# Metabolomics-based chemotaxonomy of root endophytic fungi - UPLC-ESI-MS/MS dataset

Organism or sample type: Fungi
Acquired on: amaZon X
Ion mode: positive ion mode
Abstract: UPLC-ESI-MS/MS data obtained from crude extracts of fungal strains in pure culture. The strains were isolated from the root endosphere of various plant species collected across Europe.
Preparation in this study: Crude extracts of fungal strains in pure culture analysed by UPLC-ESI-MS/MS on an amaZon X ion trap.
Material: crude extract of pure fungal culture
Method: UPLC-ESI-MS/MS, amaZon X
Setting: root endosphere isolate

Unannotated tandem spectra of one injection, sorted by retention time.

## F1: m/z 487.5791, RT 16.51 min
peakList = [(305.106,100.00),(471.327,28.64),(409.225,13.61),(380.153,13.05),(485.426,11.91),(261.118,8.93),(469.159,8.55),(420.792,8.54),(306.126,8.47),(460.322,7.70)]

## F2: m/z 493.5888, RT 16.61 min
peakList = [(381.227,100.00),(382.267,20.47),(269.118,10.46),(270.057,2.49)]

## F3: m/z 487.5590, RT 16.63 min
peakList = [(305.098,100.00),(344.136,16.14),(470.469,14.44),(352.862,13.70),(471.276,12.12),(420.756,11.21),(409.113,10.72),(306.180,10.58),(380.163,10.54),(360.081,10.47)]

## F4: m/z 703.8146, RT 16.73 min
peakList = [(569.321,100.00),(419.151,45.61),(570.375,16.70),(420.119,11.67),(435.245,8.70),(525.305,8.02),(263.130,6.48),(430.830,6.43),(350.212,5.12),(259.022,4.99)]

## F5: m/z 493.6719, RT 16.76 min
peakList = [(381.262,100.00),(382.235,20.10),(269.106,13.87),(474.341,7.28),(462.422,5.22),(242.064,5.09),(443.390,5.06),(243.134,4.97),(475.280,4.07),(477.274,4.03)]

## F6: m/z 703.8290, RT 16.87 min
peakList = [(569.349,100.00),(419.080,79.49),(350.194,57.03),(263.056,56.01),(577.274,50.83),(570.364,41.67),(545.286,41.04),(687.482,34.03),(531.357,33.25),(566.794,31.98)]

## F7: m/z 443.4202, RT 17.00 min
peakList = [(261.072,100.00),(306.919,32.84),(425.267,28.59),(226.840,24.99),(427.284,24.95),(424.266,24.35),(308.800,19.62),(370.204,19.29),(399.245,18.92),(287.150,16.83)]

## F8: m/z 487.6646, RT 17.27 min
peakList = [(305.128,100.00),(306.098,27.20),(315.187,21.89),(259.204,13.01),(441.283,9.80),(325.185,9.24),(469.450,9.23),(380.203,8.80),(429.335,8.31),(352.741,8.29)]

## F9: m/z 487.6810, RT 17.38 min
peakList = [(305.096,100.00),(471.255,21.79),(469.292,19.71),(441.372,17.00),(306.102,13.79),(427.147,11.83),(443.774,11.19),(429.201,9.90),(351.085,8.78),(470.320,8.78)]

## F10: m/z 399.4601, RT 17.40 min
peakList = [(217.087,100.00),(327.326,99.61),(341.317,42.58),(240.233,36.52),(273.173,29.81),(130.173,28.83),(355.385,26.10),(271.122,25.66),(357.117,22.88),(258.146,22.29)]

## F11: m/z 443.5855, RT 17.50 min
peakList = [(261.049,100.00),(308.831,74.56),(306.841,40.50),(226.851,23.67),(425.280,20.37),(374.282,12.30),(374.815,12.10),(295.056,11.95),(261.941,11.13),(398.286,10.71)]

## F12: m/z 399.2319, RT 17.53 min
peakList = [(341.340,100.00),(217.087,69.87),(339.152,25.20),(131.044,24.49),(327.308,20.53),(353.011,19.07),(340.383,16.55),(355.197,15.89),(383.153,12.74),(381.170,11.90)]

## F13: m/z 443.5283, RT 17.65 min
peakList = [(261.081,100.00),(306.765,52.05),(308.815,51.66),(226.890,36.33),(374.788,19.30),(425.216,17.69),(434.701,14.73),(373.194,10.59),(308.113,10.12),(376.841,10.01)]

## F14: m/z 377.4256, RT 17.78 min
peakList = [(293.182,100.00),(251.128,74.56),(308.842,32.45),(253.172,28.61),(307.169,24.34),(157.055,19.41),(227.100,18.43),(297.231,17.77),(211.104,17.68),(279.235,14.49)]

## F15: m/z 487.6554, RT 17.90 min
peakList = [(305.168,100.00),(471.300,66.75),(346.229,45.70),(339.161,32.89),(467.391,30.13),(338.198,28.00),(359.262,27.44),(275.025,22.39),(463.707,22.36),(344.674,21.35)]

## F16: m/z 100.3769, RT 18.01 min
peakList = [(100.666,100.00)]

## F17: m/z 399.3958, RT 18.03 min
peakList = [(380.232,100.00),(376.189,90.38),(375.417,87.89),(329.142,84.62),(371.992,80.42),(374.750,74.37),(330.095,70.61),(353.980,69.92),(327.312,66.60),(375.711,65.77)]

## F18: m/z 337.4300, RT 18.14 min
peakList = [(224.946,100.00),(239.008,77.73),(170.910,50.44),(159.011,41.19),(303.277,32.81),(237.050,27.61),(252.972,25.81),(184.936,24.89),(267.051,24.60),(188.955,24.22)]

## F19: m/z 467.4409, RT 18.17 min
peakList = [(355.038,100.00),(333.235,76.22),(338.192,64.99),(329.109,62.65),(425.209,61.23),(283.039,58.50),(451.159,56.30),(311.126,54.49),(337.131,53.96),(446.284,47.31)]

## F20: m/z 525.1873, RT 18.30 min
peakList = [(327.168,100.00),(505.338,70.51),(503.521,47.51),(311.099,46.00),(500.200,37.33),(505.591,35.84),(511.001,34.72),(508.525,34.01),(499.006,32.96),(504.985,32.30)]

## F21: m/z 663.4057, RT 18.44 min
peakList = [(551.331,100.00),(607.313,85.50),(549.278,79.74),(336.120,49.00),(552.272,40.04),(449.241,30.74),(608.396,27.20),(550.295,26.03),(496.247,21.77),(495.242,20.18)]

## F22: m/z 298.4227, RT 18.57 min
peakList = [(280.069,100.00),(180.038,40.43),(279.315,11.57),(153.038,3.18),(199.948,3.15),(182.023,2.64),(273.766,2.37),(275.792,2.16),(281.022,2.08)]

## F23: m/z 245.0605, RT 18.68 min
peakList = [(172.966,100.00),(217.083,13.55),(120.076,10.71),(170.930,7.16),(224.949,5.80),(172.053,5.75),(177.991,5.40),(201.918,4.92),(214.978,4.80),(186.092,4.73)]

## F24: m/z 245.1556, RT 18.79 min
peakList = [(172.966,100.00),(120.105,32.01),(216.985,31.23),(171.041,19.26),(221.119,14.07),(172.176,7.86),(202.020,7.82),(186.152,7.59),(184.084,6.13),(113.990,5.80)]

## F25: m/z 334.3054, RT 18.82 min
peakList = [(314.126,100.00),(316.101,74.90),(238.024,52.64),(215.984,43.73),(312.084,42.07),(317.009,39.87),(209.958,37.11),(223.960,34.77),(246.012,33.86),(250.045,33.74)]

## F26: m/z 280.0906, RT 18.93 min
peakList = [(180.026,100.00),(182.043,27.05),(249.068,15.73),(275.956,14.69),(278.065,13.82),(276.797,13.28),(147.961,12.07),(257.990,10.17),(264.933,9.23),(153.049,8.91)]

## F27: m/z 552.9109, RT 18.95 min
peakList = [(361.854,100.00),(523.427,23.51),(493.414,22.35),(494.187,20.76),(523.090,20.45),(362.847,20.34),(491.546,20.10),(529.161,17.76),(492.187,16.98),(521.704,16.31)]

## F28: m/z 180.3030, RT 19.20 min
peakList = [(159.955,100.00),(158.960,53.96),(160.909,36.21),(161.859,15.45),(119.994,13.55),(177.864,10.06),(153.176,8.08),(150.022,5.51),(164.958,4.35),(151.990,2.41)]

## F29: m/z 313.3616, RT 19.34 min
peakList = [(109.115,100.00),(237.149,59.72),(111.021,56.05),(257.239,43.38),(296.298,43.02),(238.926,39.72),(123.011,37.94),(295.011,37.40),(121.974,31.45),(221.158,29.22)]

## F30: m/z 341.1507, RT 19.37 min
peakList = [(321.359,100.00),(249.176,97.95),(111.139,91.50),(247.252,90.92),(285.322,73.63),(211.053,71.63),(266.172,71.04),(265.306,59.77),(149.147,58.74),(306.084,55.81)]
